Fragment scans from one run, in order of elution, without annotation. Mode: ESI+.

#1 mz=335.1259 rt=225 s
105.037 999
215.030 790
230.077 771
149.064 544
285.072 461
197.019 408
267.063 358
150.068 218
179.007 187
181.045 176
163.033 141
106.041 97
77.043 83
233.043 80
216.033 79
160.994 74
145.021 71
207.059 69
232.075 64
144.087 63
198.023 62
130.071 62
225.071 57
286.078 52
249.056 50
95.053 43
191.089 38
303.079 37

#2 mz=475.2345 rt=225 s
229.104 999
279.147 490
184.081 480
297.158 456
183.098 181
237.098 179
230.107 165
223.082 135
130.069 107
211.083 107
188.076 98
261.135 89
199.082 70
251.115 70
280.151 70
298.161 69
185.084 65
225.099 47
257.101 43
146.065 43
213.098 40
213.130 38
238.104 37
159.096 29
156.086 28
342.193 24
185.112 23
197.066 22

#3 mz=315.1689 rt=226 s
149.065 999
105.037 350
223.082 232
211.081 211
237.098 190
199.082 180
225.097 80
279.146 79
150.068 79
195.087 73
251.114 67
213.097 60
238.103 55
219.089 53
233.104 51
224.089 45
261.135 43
212.086 42
200.085 38
210.074 35
209.105 34
197.064 34
191.090 31
220.094 30
198.074 27
106.041 25
183.084 24
236.092 24

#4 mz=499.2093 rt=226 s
499.209 999
151.044 705
185.087 235
289.150 97
295.091 82
152.048 64
169.055 62
153.058 60
267.096 48
371.125 43
496.705 41
154.067 35
280.150 32
353.124 30
258.094 28
211.085 26
186.088 25
195.074 24
279.145 23
299.157 23
249.087 22
233.087 21
497.210 21
184.079 21
415.164 21
237.093 19
229.106 19
159.003 19

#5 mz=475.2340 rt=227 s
229.104 999
184.082 520
279.147 224
297.159 212
183.098 211
230.108 149
130.069 127
188.077 101
237.098 91
185.085 83
223.083 78
211.085 62
257.100 47
156.086 40
280.152 40
213.131 39
146.064 39
199.081 37
261.136 35
159.097 35
251.115 34
225.097 28
298.164 28
213.099 24
269.172 23
342.192 23

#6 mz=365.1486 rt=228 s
365.147 999
349.211 529
251.133 501
363.191 375
229.079 256
247.095 196
151.990 155
363.227 154
243.110 150
353.117 144
93.076 142
215.029 135
155.091 131
285.075 121
347.191 121
252.139 118
112.085 116
249.146 110
105.034 106

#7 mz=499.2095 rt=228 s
499.209 999
151.044 879
185.086 193
295.094 171
184.081 159
153.061 150
424.200 140
169.056 139
289.149 139
233.084 124
497.228 114
289.113 111
251.087 111
152.049 97
497.292 97
247.093 87
241.125 86
285.074 79
188.078 77
469.263 76
223.081 76
89.065 72
267.124 71
149.059 67
183.106 67
337.125 59
425.203 59
100.082 56

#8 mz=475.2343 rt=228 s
229.104 999
184.082 562
183.097 216
230.107 143
130.069 129
188.077 106
185.085 68
146.064 45
257.100 43
213.130 40
156.086 40
159.098 35
279.153 33
472.271 32
297.163 30
342.192 23
269.173 22

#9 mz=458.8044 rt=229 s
133.091 999
89.063 631
251.168 443
272.074 365
182.041 266
191.044 250
177.117 245
233.085 199
200.051 179
102.070 175
214.115 159
301.103 157
219.025 146
281.079 146
124.086 142
263.072 140
116.075 113
441.104 103
161.036 102
232.081 97
261.041 94
166.096 89
242.062 87
170.063 79
201.012 78
457.250 77
285.076 75
144.081 74

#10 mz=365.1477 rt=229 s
251.133 999
365.150 603
349.207 290
123.084 283
293.144 219
363.189 167
130.090 127
105.037 120
147.118 107
171.090 106
265.149 106
309.177 106
167.074 104
291.167 94
84.086 91
229.083 90
149.065 80
149.100 72
95.088 71
197.018 69
285.070 68
109.068 67
219.092 66
247.101 63
317.197 63
107.087 61

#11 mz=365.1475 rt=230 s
251.133 999
365.148 659
349.210 291
215.027 219
293.143 141
247.090 131
265.151 130
291.164 113
197.019 105
123.084 97
105.037 94
252.138 93
109.069 92
149.105 82
233.122 82
165.096 81
109.105 78
363.186 78
149.065 77
179.010 76
192.105 74
167.071 65
159.110 64
163.116 62
309.182 62
171.090 60
137.065 57
245.077 57

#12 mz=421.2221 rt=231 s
378.166 999
243.096 740
244.101 250
379.167 173
257.111 65
181.055 53
247.092 47
180.996 46
421.219 42
380.175 41
267.058 21
95.089 21

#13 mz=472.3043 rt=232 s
229.104 999
184.081 501
183.099 222
133.090 170
89.063 170
213.133 122
130.069 114
188.076 112
230.104 100
279.151 76
149.066 72
469.280 65
185.086 64
257.105 58
185.113 57
124.084 53
177.117 52
116.076 48
146.067 48
102.070 45
167.116 43
211.097 37
156.083 37
229.161 37
233.087 37
73.032 36
337.115 36
159.099 35

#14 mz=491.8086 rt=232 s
133.090 999
89.064 604
229.103 548
199.184 490
489.282 430
177.118 384
184.079 324
102.072 233
227.181 208
144.086 200
183.097 181
297.155 179
178.123 161
86.098 160
233.079 157
299.151 153
149.065 146
311.091 146
308.165 141
245.100 140
102.096 135
124.082 126
196.099 126
183.155 114
230.111 114
166.091 112
179.078 112
261.138 109

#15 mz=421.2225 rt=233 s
378.166 999
243.096 931
244.101 306
379.172 200
180.996 79
257.112 76
245.108 66
247.091 47
133.070 40
335.247 34
215.031 32
107.087 29
351.209 27
127.081 27
419.231 27
153.062 27
241.106 27
149.134 26
134.988 26
199.157 26
301.112 26
105.039 25
175.083 25

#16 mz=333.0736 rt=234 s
149.064 999
105.037 271
255.120 254
241.104 110
150.068 97
283.117 54
227.125 46
256.125 46
106.042 26
240.097 23
213.111 21

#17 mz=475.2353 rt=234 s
229.105 999
184.081 381
230.109 191
183.097 169
233.084 112
279.148 104
213.133 88
188.079 87
170.070 80
130.071 78
257.097 75
215.087 71
185.083 69
156.087 60
269.184 55
473.227 54
475.240 52
185.109 51
297.155 50
299.147 49
125.069 44
146.064 43
255.120 43
237.089 42
217.085 42
337.113 41
225.097 40
205.076 40

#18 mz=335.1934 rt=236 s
335.194 999
149.065 943
241.105 714
150.067 573
283.118 412
105.038 394
255.122 384
213.106 170
242.106 162
240.099 106
212.102 100
227.125 100
256.127 100
106.040 83
226.082 79
256.105 76
284.121 75
215.032 72
227.087 70
333.183 68
197.019 58
151.070 55
125.064 52
119.091 45
147.122 42
237.114 42
333.223 41
184.119 40

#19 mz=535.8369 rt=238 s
89.062 999
133.090 737
177.117 534
534.322 273
533.303 262
144.082 244
337.112 239
124.083 236
102.070 227
347.177 215
131.077 207
251.087 164
213.125 161
165.135 147
181.059 147
193.126 146
221.142 131
166.096 116
149.062 111
80.058 109
73.033 99
175.102 99
188.113 99

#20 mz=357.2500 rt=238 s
84.084 999
130.091 559
105.037 501
163.081 452
129.107 396
147.120 339
133.105 159
357.254 123
95.088 90
131.092 88
193.129 82
119.088 79
165.133 71
85.087 68
137.065 66
155.089 64
355.293 64
321.227 62
151.044 57
81.075 55
148.121 52
123.048 50
109.066 50
137.137 50
159.085 49
275.221 47
69.073 46
105.075 45

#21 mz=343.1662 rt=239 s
105.037 999
163.081 928
164.083 127
215.088 120
177.096 75
169.084 68
139.081 55
137.066 54
105.074 52
259.096 48
149.101 47
153.097 42
123.084 40
181.056 40
129.073 38
107.050 38
133.105 37
131.090 36
147.086 35
223.071 35
187.118 35
163.120 33
277.101 33
341.274 33
91.061 32
135.120 32
95.053 30
109.068 29

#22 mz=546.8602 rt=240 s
337.116 999
338.122 217
233.087 210
133.091 200
89.062 159
177.119 94
339.123 53
155.107 43
229.110 32
377.138 30
545.207 28
87.047 28
365.149 27
296.113 27
458.164 27
151.046 25
102.071 24
124.085 23
191.046 23
155.074 23
80.058 23
545.289 22
134.094 22
263.066 22
209.060 20
131.073 20

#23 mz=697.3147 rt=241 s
193.128 999
211.140 720
145.055 629
373.198 381
229.151 316
127.044 289
147.122 283
85.032 274
97.032 186
165.131 170
355.188 156
194.133 151
458.172 127
163.065 121
133.106 113
337.118 102
175.116 101
212.141 101
695.253 70
374.203 67
381.197 60
155.077 57
379.231 52
377.139 44
137.065 43
351.223 43
99.046 40
115.045 40

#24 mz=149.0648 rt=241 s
105.038 999
95.053 421
149.064 183
77.042 177
106.043 65
78.048 39
122.026 30
91.057 28

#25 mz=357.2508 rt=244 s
84.084 999
130.091 623
163.081 402
147.119 400
129.106 395
321.226 297
105.037 266
193.129 167
165.133 128
357.249 111
133.105 100
275.221 98
95.088 83
293.230 78
137.137 76
155.089 76
119.090 75
105.074 67
141.058 57
175.117 57
123.082 49
276.203 49
95.053 48
148.124 46
322.230 44
85.087 43
151.118 42
210.159 41

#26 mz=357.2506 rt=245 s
84.084 999
129.107 649
130.091 547
147.120 534
105.037 408
163.080 404
321.228 381
193.129 218
357.247 183
137.138 94
137.063 93
155.087 90
165.133 90
355.296 79
275.222 77
95.089 75
85.090 72
91.056 69
133.106 67
141.062 67
105.074 64
175.119 59
81.074 57
322.227 54
151.116 53
119.088 50
151.081 50
293.232 50

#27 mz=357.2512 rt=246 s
84.084 999
129.107 581
130.091 567
147.120 457
321.228 289
357.251 117
193.129 86
85.088 71
105.073 61
148.124 57
133.106 55
165.134 55
303.218 52
163.081 51
141.060 44
131.094 41
322.231 41
276.207 41
275.221 41
293.232 38
155.085 37
137.063 37
105.037 36
175.118 35
119.089 35
339.239 31
91.058 30
107.089 27

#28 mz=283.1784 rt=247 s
107.053 999
211.083 543
197.067 120
225.098 111
212.086 99
133.069 94
147.084 90
199.080 81
183.085 76
108.057 64
207.087 58
155.090 51
198.072 48
165.077 48
121.069 42
281.164 37
189.133 35
178.083 31
193.072 30
213.096 28
226.102 28
179.090 24
181.071 24
210.075 23
105.049 23
239.121 22
197.015 21

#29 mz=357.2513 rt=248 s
84.084 999
130.091 703
129.107 558
147.120 538
321.229 320
357.252 158
193.129 128
133.105 86
165.134 72
163.082 71
141.060 67
131.092 58
105.038 58
155.087 56
303.218 51
148.124 50
105.074 48
322.231 45
276.205 44
275.221 43
293.234 40
119.088 40
175.119 37
137.064 37
85.087 36
109.068 32
81.074 29
339.241 28

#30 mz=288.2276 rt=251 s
85.032 999
288.228 201
229.151 105
144.106 105
86.035 50
127.116 33

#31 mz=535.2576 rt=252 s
193.129 999
145.054 453
147.122 438
127.044 352
211.141 340
85.032 305
165.133 266
133.105 201
194.133 176
355.189 164
97.032 164
337.116 152
109.032 135
175.119 111
272.074 106
141.059 59
229.151 59
151.117 58
373.201 58
105.076 56
200.051 54
533.283 53
166.141 48
374.205 47
191.046 43
337.177 43
377.144 42
146.058 41

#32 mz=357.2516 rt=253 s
84.084 999
130.091 772
147.120 289
293.233 146
275.221 107
133.106 107
129.107 100
193.129 95
357.252 88
321.230 63
131.093 58
165.133 48
85.087 45
137.065 40
105.073 40
276.209 36
339.241 35
248.211 31
119.089 30
175.118 29
163.084 29
294.226 28
109.068 26
105.038 23
148.125 23
102.096 22
121.105 20
95.053 20

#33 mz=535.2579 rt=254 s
193.130 999
147.122 898
127.043 458
145.054 435
165.135 410
211.141 392
85.032 373
97.032 268
337.113 233
133.106 214
355.189 195
533.282 160
194.133 146
109.031 146
175.120 132
377.143 130
373.199 129
163.067 126
229.152 113
105.074 103
281.079 101
148.127 100
365.151 95
272.077 93
141.061 92
303.116 79
337.175 78
123.123 76

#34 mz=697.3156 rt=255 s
193.129 999
145.055 809
211.140 659
147.122 430
127.043 395
357.251 356
355.189 317
373.200 263
229.151 218
165.134 211
85.032 179
163.066 177
194.132 153
133.107 143
175.117 134
97.033 121
337.177 83
356.195 71
212.146 68
109.034 63
374.203 63
146.058 62
339.238 53
148.124 46
230.155 46
129.107 43
337.115 40
141.061 39

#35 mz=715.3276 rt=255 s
193.129 999
145.055 849
211.140 778
127.043 381
355.188 380
373.199 359
147.122 351
229.152 282
85.032 211
165.133 180
163.066 176
194.132 146
97.032 141
133.106 121
175.118 112
212.145 102
337.176 100
357.252 90
374.202 89
109.032 81
356.190 74
146.057 73
230.155 43
283.163 39
128.047 35
137.064 32
148.126 32
99.047 31

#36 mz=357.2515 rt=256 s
84.084 999
130.091 718
293.234 328
275.221 263
147.121 196
129.107 185
248.210 97
321.229 81
294.234 73
339.241 62
85.087 59
193.129 56
131.094 52
258.195 51
150.097 44
164.101 42
276.223 42
357.250 42
165.109 41
133.106 39
163.087 34
246.195 27
250.190 27
138.133 26
105.038 24
165.133 24
119.090 21
249.213 20

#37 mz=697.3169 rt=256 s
193.129 999
145.055 671
211.141 646
147.122 358
127.044 332
355.189 312
373.201 242
165.133 220
85.032 184
229.152 166
97.032 159
337.178 129
212.145 125
357.250 114
163.066 111
133.106 111
194.133 103
175.118 96
356.192 81
109.032 63
374.203 57
148.127 51
146.058 39
141.061 35
337.125 35
253.155 34
230.156 31
377.141 29

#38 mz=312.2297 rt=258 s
149.065 999
105.037 470
85.032 261
312.228 69
144.107 60
107.091 55
151.117 53
123.085 49
125.100 43
109.106 41
149.103 36
105.074 34
133.105 29
93.075 28
150.067 28
156.081 26
159.123 26
145.105 23
143.090 21
109.067 20

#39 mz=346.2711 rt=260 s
255.122 999
302.199 320
283.119 260
105.037 251
241.105 238
227.125 216
123.084 196
256.124 171
211.178 170
163.081 164
240.097 153
127.116 145
189.134 137
149.102 132
164.084 119
155.112 115
165.133 113
238.095 107
293.222 101
106.042 99
137.102 96
193.163 95
95.051 90
147.123 89
235.176 86
107.090 86
95.091 86
110.075 76

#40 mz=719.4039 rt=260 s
204.094 999
126.059 313
186.083 114
168.072 97
205.098 87
147.122 53
138.059 51
127.063 45
211.137 45
299.150 45
193.128 43
356.187 40
373.192 34
212.145 31
462.286 31
357.258 30
355.185 27
145.052 26
405.198 25
127.044 25
369.149 24
365.145 23
716.323 22
144.068 22
335.190 21

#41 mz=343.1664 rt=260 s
105.037 999
163.081 981
255.120 162
147.122 159
241.105 126
137.064 123
165.133 121
193.130 115
109.106 99
175.117 97
133.066 95
106.039 84
127.116 83
283.117 79
164.083 72
137.102 67
213.111 66
226.082 66
227.124 65
97.071 64
151.119 60
212.102 58
125.063 54
119.089 54
165.093 53
183.105 53
123.083 49
145.107 49

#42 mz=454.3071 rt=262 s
244.174 999
129.107 490
321.228 487
451.281 483
147.119 401
452.291 269
84.083 242
130.091 208
245.178 161
70.068 157
226.164 118
193.130 101
322.236 97
452.217 82
116.075 74
303.224 74
436.295 70
149.065 69
293.236 61
133.111 57
153.091 55
390.281 50
209.136 49
339.236 49
121.106 47
119.094 46
85.088 46
95.052 45

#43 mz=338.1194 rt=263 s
336.199 999
167.076 877
338.119 841
335.196 468
147.122 328
291.123 305
163.080 294
105.035 291
95.089 289
133.106 253
267.102 249
137.063 231
135.083 212
84.083 192
149.065 192
161.037 190
153.093 185
159.000 185
161.103 183
121.072 174
131.091 174
123.085 172
273.107 172

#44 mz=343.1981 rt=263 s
105.037 999
163.081 963
133.066 472
147.121 353
193.128 199
133.105 188
87.059 145
262.154 141
116.038 117
291.123 112
109.068 110
106.040 103
137.067 103
175.117 103
119.089 100
148.125 93
125.101 93
165.132 90
273.108 77
81.075 75
107.089 75
105.074 72
121.106 72
91.060 71
137.096 70
88.040 67
74.027 65
123.086 65

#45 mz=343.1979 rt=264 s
163.081 999
105.037 985
147.123 431
133.065 380
193.129 267
133.106 259
262.152 220
165.132 188
87.058 163
95.089 115
131.089 111
154.092 102
164.082 101
175.117 94
93.073 89
137.063 80
74.026 79
109.105 78
236.175 78
220.140 76
105.075 74
95.052 71
106.040 70
273.111 69
135.120 65
116.038 64
139.080 63
194.129 63

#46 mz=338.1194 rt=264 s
338.121 999
84.083 826
276.204 593
336.196 435
321.228 369
291.124 326
129.107 315
193.127 315
273.113 300
159.123 267
147.121 264
255.102 235
168.082 209
165.098 195
133.101 182
111.086 175
335.191 173
209.125 167
149.017 164
85.070 156
168.112 155
220.139 155
83.089 153
105.073 151
154.090 151
166.092 149
219.030 146
116.989 144

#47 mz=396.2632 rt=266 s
396.262 999
84.085 834
222.156 830
129.107 480
109.104 418
180.109 309
154.090 227
250.152 209
393.234 179
223.158 173
166.094 171
204.146 166
130.091 135
360.236 130
191.114 128
149.102 119
168.105 114
215.029 112
133.106 109
151.114 99
95.085 92
133.067 86
147.123 84
85.086 83
114.057 80
107.090 78
334.176 76
151.087 74

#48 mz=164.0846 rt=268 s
105.039 999
95.053 351
77.041 190
106.041 73
91.060 40
84.962 40

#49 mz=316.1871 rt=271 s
149.065 999
105.038 416
150.068 119
147.122 117
133.106 84
193.129 70
106.052 57
137.065 47
165.134 42
196.104 40
151.081 39
95.090 37
81.074 36
151.118 32
95.053 28
280.163 28
212.209 27
252.168 27
109.068 27
182.087 27
105.074 26
107.091 23
175.118 21

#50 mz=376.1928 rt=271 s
294.181 999
248.173 178
149.065 165
149.031 142
295.180 139
312.191 130
165.132 120
266.185 105
147.122 100
258.108 65
107.088 64
102.059 58
182.049 56
193.129 54
133.105 53
166.060 51
217.153 47
151.116 42
91.057 41
109.069 41
175.117 39
121.105 38
95.089 37
148.125 36
197.019 35
143.115 34
99.050 33
179.005 32

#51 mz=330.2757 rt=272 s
149.065 999
105.038 280
158.160 173
150.067 55
121.107 25
81.075 25

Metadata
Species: Homo sapiens
Acquired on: maXis
Preparation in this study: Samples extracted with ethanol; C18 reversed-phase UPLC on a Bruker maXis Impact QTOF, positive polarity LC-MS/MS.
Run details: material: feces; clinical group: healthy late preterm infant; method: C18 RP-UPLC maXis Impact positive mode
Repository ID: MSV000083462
